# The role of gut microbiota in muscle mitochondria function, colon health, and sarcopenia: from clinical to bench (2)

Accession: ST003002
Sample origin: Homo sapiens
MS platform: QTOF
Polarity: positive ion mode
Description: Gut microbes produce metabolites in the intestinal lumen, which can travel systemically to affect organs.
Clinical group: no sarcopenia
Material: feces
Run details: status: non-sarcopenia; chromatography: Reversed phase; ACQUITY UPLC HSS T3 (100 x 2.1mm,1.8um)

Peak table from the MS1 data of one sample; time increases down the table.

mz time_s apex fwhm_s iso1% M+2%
93.070 222 3.9e2 4 - -
341.186 222 3.9e2 3 - -
70.981 222 2.8e2 5 - -
428.217 222 2.4e2 3 - -
225.111 222 8.1e2 21 - -
265.105 222 8.1e2 4 - -
513.281 222 3.9e2 10 - -
151.112 222 3.7e2 2 - -
91.055 222 3.5e2 4 - -
506.298 223 9.2e2 2 - -
132.102 224 3.4e2 15 - -
142.976 225 8.5e2 31 - -
346.223 225 5.6e2 4 - -
252.171 225 5.3e2 4 - -
71.953 225 2.8e2 8 - -
622.363 225 5.7e2 3 - -
424.120 225 5.3e2 4 - -
180.978 226 1.3e3 32 - -
501.206 226 6.5e2 3 - -
179.107 226 5.6e2 44 - -
277.145 226 3.5e2 2 - -
333.131 227 1.1e3 3 - -
293.137 227 9.3e2 3 - -
311.148 227 6.7e2 5 - -
335.146 227 5.5e2 6 - -
313.164 227 3.6e2 2 - -
241.106 227 3.4e2 8 - -
253.105 227 3.1e2 5 - -
369.250 227 1.3e3 3 - -
697.359 227 9.4e2 2 - -
237.110 227 6.7e2 13 - -
113.060 227 4.7e2 44 - -
410.210 227 4.0e2 3 - -
93.070 227 3.4e2 10 - -
167.106 228 1.0e3 24 - -
197.117 228 5.8e2 39 - -
397.306 228 9.8e2 7 - -
288.180 228 6.8e2 2 - -
109.101 228 5.6e2 16 - -
374.254 228 4.8e2 3 - -
265.142 228 4.0e2 32 - -
369.132 228 3.4e2 2 - -
71.049 228 3.0e2 2 - -
251.175 228 2.8e2 3 - -
163.112 228 2.7e2 2 - -
544.118 229 1.4e3 3 25 -
249.110 229 6.6e2 4 - -
310.163 229 4.8e2 2 - -
85.065 229 3.8e2 8 - -
127.076 229 3.3e2 11 - -
151.112 229 3.1e2 8 - -
550.324 229 4.3e2 2 - -
94.041 229 4.1e2 18 - -
67.054 229 2.9e2 4 - -
71.953 229 2.4e2 3 - -
673.339 230 1.4e3 2 - -
221.116 230 7.3e2 35 - -
337.700 230 5.0e2 2 - -
329.243 230 4.7e2 3 - -
329.187 230 4.5e2 2 - -
148.075 230 3.7e2 2 - -
69.995 230 3.4e2 6 - -
411.285 230 3.9e2 7 - -
417.332 230 3.4e2 2 - -
155.107 231 5.6e2 12 - -
337.165 231 4.0e2 17 - -
428.217 231 3.9e2 3 - -
177.948 231 2.9e2 5 - -
384.204 231 2.9e2 2 - -
267.158 231 2.9e2 8 - -
81.070 231 5.9e2 49 - -
172.133 231 5.1e2 14 - -
183.101 232 7.6e2 18 - -
225.148 232 4.9e2 41 - -
741.386 232 9.5e2 2 - -
95.086 232 4.5e2 33 - -
385.218 232 4.5e2 4 - -
323.185 232 3.7e2 14 - -
194.115 232 3.7e2 8 - -
325.223 232 3.4e2 2 - -
159.992 232 3.3e2 4 - -
199.094 232 3.0e2 3 - -
99.044 233 6.2e2 24 - -
95.049 233 5.5e2 32 - -
291.124 233 4.5e2 3 - -
588.407 233 4.4e2 2 - -
321.168 233 3.5e2 26 - -
107.086 233 3.4e2 7 - -
297.131 233 3.1e2 9 - -
421.305 233 7.7e2 3 - -
241.144 233 7.4e2 14 - -
566.426 233 7.1e2 2 - -
269.140 233 5.7e2 4 - -
623.305 233 4.4e2 7 - -
109.065 233 4.1e2 30 - -
91.055 233 3.5e2 10 - -
205.122 233 3.4e2 19 - -
123.081 233 3.4e2 4 - -
437.299 233 3.2e2 2 - -
253.105 233 2.6e2 3 - -
617.294 234 7.1e2 5 - -
273.064 234 4.5e2 2 - -
339.178 234 3.0e2 10 - -
304.175 234 2.5e2 3 - -
329.147 234 1.3e3 3 - -
452.242 234 7.1e2 3 - -
331.115 234 4.7e2 6 - -
125.096 234 4.0e2 15 - -
333.131 234 3.7e2 5 - -
228.124 234 3.5e2 11 - -
393.274 234 3.5e2 4 - -
294.169 234 9.3e2 3 - -
359.714 234 9.2e2 2 - -
357.236 234 6.5e2 2 - -
362.192 234 5.7e2 2 - -
223.132 235 9.5e2 38 - -
292.154 235 7.9e2 2 - -
717.365 235 7.1e2 2 - -
100.076 235 6.8e2 3 - -
202.144 235 4.1e2 2 - -
183.138 235 3.9e2 14 - -
329.243 235 1.7e3 3 - -
642.224 235 7.0e2 2 - -
341.222 235 6.1e2 3 - -
263.126 235 4.0e2 29 - -
338.967 235 3.5e2 5 - -
326.160 235 3.3e2 4 - -
256.166 235 2.8e2 4 - -
317.124 236 8.7e2 3 - -
251.173 236 6.9e2 3 - -
285.099 236 2.9e2 5 - -
229.191 236 1.4e3 3 - -
193.069 236 1.1e3 3 - -
174.052 236 6.9e2 3 - -
716.251 236 6.1e2 2 - -
262.981 236 4.8e2 25 - -
213.159 236 4.7e2 4 - -
506.092 236 3.0e2 2 - -
256.964 237 1.4e3 30 - -
780.456 237 1.3e3 3 - -
785.411 237 5.8e2 2 - -
652.255 237 3.7e2 2 - -
104.993 237 5.2e2 69 - -
471.154 237 3.9e2 3 - -
415.051 238 6.0e2 4 - -
157.974 238 2.6e2 3 - -
380.199 238 4.9e2 4 - -
417.215 238 3.1e2 2 - -
413.301 239 7.0e2 5 - -
378.184 239 4.1e2 5 - -
358.221 239 3.8e2 3 - -
369.250 239 1.6e3 3 - -
745.417 239 1.5e3 3 - -
379.249 239 8.9e2 2 - -
714.281 239 6.9e2 2 - -
381.727 239 6.7e2 2 - -
384.204 239 5.8e2 3 - -
303.170 239 4.5e2 20 - -
761.391 239 4.0e2 2 - -
325.081 240 4.4e2 3 - -
430.255 240 3.7e2 5 - -
85.065 240 3.2e2 3 - -
329.147 240 1.6e3 3 - -
202.050 240 7.8e2 3 - -
192.102 240 7.5e2 4 - -
129.103 241 1.0e3 2 - -
239.127 241 8.8e2 42 - -
393.273 241 5.5e2 8 - -
319.162 241 4.4e2 16 - -
199.133 241 4.1e2 28 - -
228.124 241 2.7e2 3 - -
235.141 241 1.2e3 3 - -
824.481 241 8.9e2 3 - -
300.123 241 6.3e2 3 - -
84.081 241 5.7e2 2 - -
288.181 241 4.8e2 3 - -
421.259 241 4.4e2 2 - -
423.737 241 4.4e2 2 - -
81.033 241 3.2e2 4 - -
334.166 242 1.1e3 3 - -
310.162 242 5.9e2 2 - -
322.104 242 5.0e2 4 - -
95.049 242 4.2e2 10 - -
323.185 242 3.8e2 14 - -
267.120 242 3.5e2 8 - -
428.217 242 1.6e3 3 28 -
273.167 242 8.6e2 5 - -
470.239 242 6.6e2 2 - -
308.150 242 5.4e2 3 - -
421.153 242 4.5e2 3 - -
97.065 242 2.4e2 3 - -
362.159 243 1.4e3 3 - -
367.115 243 1.1e3 4 - -
181.123 243 8.9e2 33 - -
340.140 243 5.9e2 2 - -
297.169 243 5.3e2 36 - -
593.296 243 4.8e2 7 - -
383.089 243 4.6e2 3 - -
309.131 243 3.6e2 9 - -
165.090 243 3.2e2 4 - -
195.137 243 3.0e2 4 - -
306.134 243 1.2e3 3 - -
328.115 243 9.4e2 3 - -
100.076 243 4.0e2 3 - -
91.055 243 3.6e2 10 - -
401.262 244 9.2e2 3 - -
789.442 244 8.9e2 2 - -
403.739 244 7.4e2 2 - -
426.202 244 5.5e2 9 - -
562.343 244 3.9e2 3 - -
418.214 244 2.7e2 4 - -
206.081 244 7.1e2 3 - -
176.071 244 5.9e2 3 - -
291.114 244 5.5e2 2 - -
349.118 244 4.2e2 3 - -
94.041 244 3.8e2 27 - -
490.217 244 3.3e2 3 - -
269.138 244 3.1e2 10 - -
222.076 245 1.0e3 3 - -
396.125 245 8.6e2 3 - -
244.028 245 7.8e2 4 - -
367.186 245 5.7e2 5 - -
392.201 245 5.4e2 4 - -
625.321 245 5.3e2 7 - -
285.054 245 3.4e2 2 - -
369.217 245 9.7e2 3 - -
335.232 245 8.9e2 3 - -
868.507 245 7.1e2 2 - -
278.211 245 7.0e2 2 - -
77.039 245 3.1e2 6 - -
695.323 246 1.3e3 4 38 -
136.075 246 9.0e2 6 - -
744.291 246 7.0e2 5 - -
124.076 246 5.7e2 5 - -
375.130 246 1.4e3 5 - -
673.342 246 5.6e2 4 - -
281.175 246 4.8e2 34 - -
584.355 246 4.6e2 3 - -
397.305 246 4.2e2 5 - -
586.832 246 3.7e2 2 - -
141.023 247 6.6e2 2 - -
109.101 247 5.9e2 4 - -
227.114 247 4.9e2 2 - -
223.025 247 2.8e2 2 - -
335.157 247 6.2e2 3 - -
437.171 247 4.2e2 2 - -
828.513 248 1.4e3 2 - -
313.174 248 7.0e2 3 - -
423.275 248 6.4e2 3 - -
833.468 248 6.4e2 2 - -
165.074 248 3.5e2 3 - -
440.217 248 3.3e2 8 - -
205.122 248 3.2e2 13 - -
183.084 248 5.5e2 4 - -
425.753 248 5.1e2 3 - -
237.148 249 6.1e2 27 - -
253.104 249 3.7e2 2 - -
303.134 249 3.2e2 3 - -
239.163 249 4.4e2 30 - -
339.178 249 4.0e2 14 - -
606.369 250 8.5e2 3 42 -
127.076 250 3.7e2 12 - -
265.141 250 3.7e2 2 - -
395.197 250 2.4e2 2 - -
284.197 250 9.4e2 3 - -
253.143 250 6.6e2 23 - -
391.209 250 6.1e2 3 - -
214.134 250 5.9e2 3 - -
102.969 250 4.1e2 8 - -
430.331 251 1.4e3 3 - -
279.158 251 5.5e2 41 - -
608.847 251 5.5e2 4 63 -
255.159 251 4.8e2 32 - -
79.021 251 3.6e2 5 - -
262.981 251 3.2e2 13 - -
470.240 251 9.2e2 2 - -
334.126 251 6.1e2 2 - -
132.045 251 3.1e2 2 - -
295.146 252 1.4e3 4 - -
140.107 252 1.1e3 2 - -
445.288 252 9.7e2 2 - -
872.540 252 8.5e2 2 - -
447.766 252 8.1e2 2 - -
300.217 252 5.3e2 2 - -
99.980 252 4.4e2 32 - -
630.858 252 7.0e2 4 77 -
436.247 252 6.3e2 4 - -
157.974 252 2.6e2 5 - -
180.978 253 1.3e3 30 - -
628.382 253 1.0e3 4 72 -
214.988 253 2.6e2 6 - -
292.181 253 6.1e2 4 - -
357.181 254 3.9e2 2 - -
338.967 254 3.2e2 4 - -
175.028 254 3.2e2 9 - -
293.185 255 7.4e2 4 - -
377.280 255 3.4e2 3 - -
396.293 255 2.9e2 2 - -
650.394 255 1.1e3 4 81 -
652.872 255 9.9e2 4 86 -
467.301 255 7.4e2 2 - -
315.108 255 7.4e2 2 - -
469.779 255 6.1e2 3 - -
484.301 255 3.6e2 3 - -
916.566 256 7.2e2 2 - -
182.049 256 6.1e2 3 - -
201.044 256 4.2e2 2 - -
323.185 256 2.9e2 4 - -
141.023 256 1.1e3 3 - -
223.025 256 7.7e2 3 - -
299.011 256 6.7e2 3 - -
336.115 256 5.2e2 3 - -
198.113 256 5.1e2 5 - -
312.145 257 1.6e3 3 - -
334.125 257 6.1e2 2 - -
720.357 257 4.0e2 2 - -
672.408 258 1.4e3 4 59 -
674.885 258 1.0e3 4 76 -
677.364 258 3.4e2 2 - -
277.140 258 2.9e2 5 - -
223.087 258 8.6e2 3 - -
408.084 258 6.2e2 3 - -
437.147 258 4.4e2 3 - -
489.314 259 8.6e2 3 - -
491.791 259 6.4e2 2 - -
960.592 259 5.0e2 2 - -
251.126 259 3.2e2 6 - -
267.120 259 9.0e2 4 - -
101.096 259 5.9e2 8 - -
209.117 259 3.6e2 5 - -
337.163 259 3.5e2 8 - -
498.258 259 2.9e2 2 - -
393.274 259 2.6e2 2 - -
279.122 260 1.3e3 3 - -
696.898 260 1.2e3 4 73 -
227.127 260 3.5e2 3 - -
694.421 260 1.4e3 4 67 -
55.054 260 4.8e2 7 - -
405.245 260 3.9e2 5 - -
283.083 260 3.9e2 3 - -
247.144 261 9.2e2 3 - -
269.126 261 6.2e2 2 - -
245.124 261 4.2e2 4 - -
343.258 261 7.5e2 4 - -
264.075 261 5.3e2 7 - -
201.087 261 5.1e2 7 - -
716.434 262 1.4e3 4 80 -
718.911 262 9.4e2 5 88 -
511.327 262 7.6e2 3 - -
83.086 262 6.2e2 9 - -
513.805 262 5.2e2 2 - -
182.081 263 1.4e3 3 - -
164.070 263 9.7e2 2 - -
375.129 263 5.9e2 2 - -
243.206 263 5.5e2 2 - -
57.071 263 4.2e2 8 - -
343.103 263 3.9e2 6 - -
175.028 263 2.7e2 4 - -
243.087 264 6.9e2 3 - -
581.362 264 3.0e2 5 - -
377.280 264 2.8e2 2 - -
297.168 264 3.0e2 5 - -
740.924 265 1.1e3 3 72 -
448.341 265 7.9e2 3 - -
634.359 265 7.8e2 4 - -
533.340 265 7.4e2 3 - -
397.306 265 7.2e2 8 - -
337.204 265 3.8e2 4 - -
302.987 265 3.5e2 2 - -
227.127 265 3.4e2 3 - -
579.347 265 2.4e2 4 - -
738.447 265 1.3e3 4 75 -
535.818 265 7.2e2 2 - -
211.133 265 5.6e2 5 - -
453.249 265 4.5e2 2 - -
239.127 265 4.0e2 4 - -
367.209 265 4.0e2 5 - -
592.320 265 3.2e2 5 - -
462.238 266 4.1e2 5 - -
255.159 266 3.8e2 2 - -
321.167 266 3.0e2 8 - -
146.118 266 2.8e2 3 - -
223.132 266 4.5e2 18 - -
762.938 267 1.3e3 4 54 -
484.301 267 3.2e2 2 - -
760.460 267 1.3e3 4 70 -
590.332 267 8.7e2 4 - -
235.097 267 4.2e2 2 - -
211.115 267 3.1e2 6 - -
555.353 268 1.0e3 3 56 -
346.127 268 7.8e2 2 - -
370.066 268 4.0e2 7 - -
185.052 268 3.2e2 3 - -
557.830 268 6.9e2 3 51 -
294.137 268 3.0e2 2 - -
176.102 269 1.3e3 4 - -
275.109 269 1.1e3 3 - -
784.950 269 8.7e2 4 67 -
163.093 269 6.1e2 3 - -
162.086 269 5.7e2 2 - -
